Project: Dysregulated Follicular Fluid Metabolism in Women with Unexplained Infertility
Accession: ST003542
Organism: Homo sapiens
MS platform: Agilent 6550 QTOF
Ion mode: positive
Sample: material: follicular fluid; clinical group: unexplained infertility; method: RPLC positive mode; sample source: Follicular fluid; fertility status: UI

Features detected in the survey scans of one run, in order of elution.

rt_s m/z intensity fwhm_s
688 520.5768 7.5e2 19
688 932.6158 7.0e2 29
692 720.5841 1.0e4 36
692 857.5814 2.2e3 21
692 629.5431 2.0e3 48
692 381.3121 1.7e3 18
692 506.3567 7.8e2 19
692 618.4525 6.4e2 23
692 909.5396 6.3e2 29
696 550.5873 5.0e3 20
696 860.6086 4.8e3 28
696 858.5926 3.2e3 36
696 663.5657 1.2e3 15
696 439.3747 9.7e2 15
699 550.6234 1.3e4 20
699 864.6416 1.2e4 23
699 807.6281 9.9e3 30
699 862.6257 9.1e3 25
699 532.5411 6.8e3 23
699 846.6314 6.4e3 25
699 872.6465 5.9e3 30
699 708.6258 4.0e3 15
699 740.6705 3.7e3 14
699 844.6145 1.8e3 25
703 833.6452 1.2e4 42
703 716.6283 1.0e4 15
703 866.6578 1.0e4 26
703 792.7010 9.6e3 12
703 768.7017 7.4e3 12
703 842.7131 6.9e3 75
703 806.7188 6.2e3 18
703 783.7250 3.4e3 10
703 719.5731 3.3e3 51
703 519.4370 3.3e3 12
703 932.7854 3.0e3 14
703 467.4049 2.4e3 17
703 898.6615 2.4e3 29
706 912.8670 1.4e4 15
706 892.8375 1.3e4 12
706 521.4524 1.3e4 15
706 645.5554 1.2e4 22
706 690.6134 1.2e4 15
706 808.7328 1.1e4 12
706 495.4368 1.0e4 15
706 866.8212 8.4e3 15
706 914.8791 8.2e3 19
706 910.8519 7.4e3 15
706 704.6278 7.4e3 15
706 669.5540 7.2e3 18
706 868.8397 6.9e3 15
706 886.8479 6.8e3 12
706 791.6795 6.6e3 34
706 894.7453 6.1e3 15
706 630.6137 5.6e3 15
706 868.7341 5.5e3 15
706 842.6566 5.2e3 27
706 870.8542 5.1e3 15
706 942.8077 4.4e3 12
706 743.6455 4.4e3 15
706 884.8373 4.3e3 12
706 509.4520 4.3e3 15
706 535.4673 4.1e3 11
706 305.2453 4.0e3 15
706 524.5730 3.3e3 12
706 664.5960 3.2e3 12
706 604.5980 3.1e3 12
706 919.8088 2.7e3 12
706 941.7953 2.7e3 12
709 948.7956 1.4e4 18
709 365.3174 1.2e4 36
709 537.4836 1.0e4 18
709 667.6156 9.5e3 58
709 900.6793 8.6e3 34
709 910.7814 7.0e3 32
709 632.6286 7.0e3 19
709 381.3486 7.0e3 31
709 920.7653 6.4e3 18
709 946.7801 3.0e3 11
711 912.7942 1.0e4 27
711 901.7130 8.9e3 24
711 552.6035 8.0e3 18
711 536.4335 6.8e3 18
711 563.5005 6.3e3 18
711 863.6857 4.8e3 15
711 537.4388 3.9e3 15
711 623.4991 3.1e3 12
711 173.1312 3.1e3 24
711 409.3791 2.8e3 15
711 444.3720 2.1e3 18
714 833.7514 1.4e4 15
714 561.5537 1.2e4 17
714 331.2167 1.2e4 308
714 269.2250 6.8e3 21
714 128.0615 6.4e3 32
714 565.5149 5.4e3 21
714 566.6182 4.9e3 17
714 306.2769 4.6e3 17
714 131.0844 4.3e3 27
714 625.5140 4.0e3 12
714 255.2091 3.6e3 31
714 974.8087 3.2e3 17
714 332.2268 2.7e3 15
714 263.2357 2.7e3 12
714 936.7976 2.3e3 12
718 580.6348 1.4e4 19
718 308.2924 1.1e4 22
718 287.2713 1.0e4 32
718 361.2717 7.4e3 24
718 145.1002 5.7e3 32
718 594.6500 5.1e3 12
718 395.3635 4.0e3 27
718 337.2712 3.7e3 21
718 929.7509 3.4e3 12
718 740.5172 3.4e3 19
718 339.2869 3.3e3 19
718 766.5283 3.3e3 55
721 902.7002 1.2e4 41
721 622.6812 6.9e3 16
721 619.5392 4.8e3 22
721 978.8383 4.5e3 16
721 732.7909 4.3e3 13
721 944.8491 4.2e3 23
721 976.8237 4.2e3 19
721 940.8172 4.0e3 282
721 187.1467 3.8e3 24
721 942.8328 3.8e3 23
721 938.8087 3.3e3 15
723 904.7221 1.4e4 38
723 383.3278 1.3e4 29
723 135.1160 1.2e4 34
723 115.0536 1.1e4 34
723 215.1778 9.1e3 32
723 313.2841 8.1e3 32
723 273.2559 7.9e3 32
723 841.7109 7.7e3 69
723 760.8234 7.3e3 12
723 109.1006 6.5e3 41
723 201.1625 6.4e3 32
723 299.2709 6.2e3 32
723 397.3796 5.9e3 24
723 737.6901 5.7e3 24
723 245.2249 5.2e3 32
723 271.2402 4.7e3 32
723 117.0693 4.2e3 24
723 301.2868 3.8e3 24
723 205.1936 3.8e3 24
723 894.6898 3.0e3 33
727 175.1470 1.4e4 34
727 203.1782 1.3e4 34
727 189.1626 1.2e4 34
727 119.0848 1.1e4 37
727 259.2402 1.1e4 32
727 229.1937 1.0e4 34
727 623.5705 9.6e3 24
727 149.1314 9.6e3 34
727 233.2249 8.7e3 32
727 639.5691 7.8e3 68
727 217.1935 7.0e3 34
727 285.2555 7.0e3 32
727 133.1004 6.5e3 32
727 159.1158 6.3e3 39
727 650.7126 6.3e3 17
727 960.8871 6.0e3 23
727 383.3626 5.8e3 31
727 958.8706 5.8e3 22
727 219.2093 5.4e3 32
727 401.3745 5.3e3 29
727 163.1470 4.9e3 32
727 121.1005 4.6e3 24
727 247.2404 4.5e3 24
727 107.0846 4.0e3 24
727 636.6964 3.8e3 12
727 946.8686 3.3e3 14
727 103.0537 2.7e3 27
730 774.8727 1.3e4 14
730 430.3756 1.1e4 64
730 670.6422 1.0e4 23
730 664.7279 9.2e3 19
730 962.9074 7.7e3 23
730 922.8705 4.8e3 264
730 686.6343 4.1e3 14
730 819.7144 3.9e3 120
730 235.1671 2.6e3 34
735 321.3129 1.0e4 292
735 692.7588 8.9e3 13
735 284.2928 8.3e3 60
735 950.9014 6.7e3 28
735 990.9340 5.9e3 24
735 668.6227 5.8e3 64
735 988.9207 5.1e3 17
735 948.8852 4.8e3 28
735 976.9187 4.7e3 24
735 510.5562 4.2e3 21
735 870.6900 3.6e3 46
735 355.2813 3.4e3 67
737 680.6289 1.4e4 33
737 978.9332 4.8e3 21
737 336.3236 4.7e3 296
737 393.2848 4.2e3 55
737 523.5965 4.0e3 284
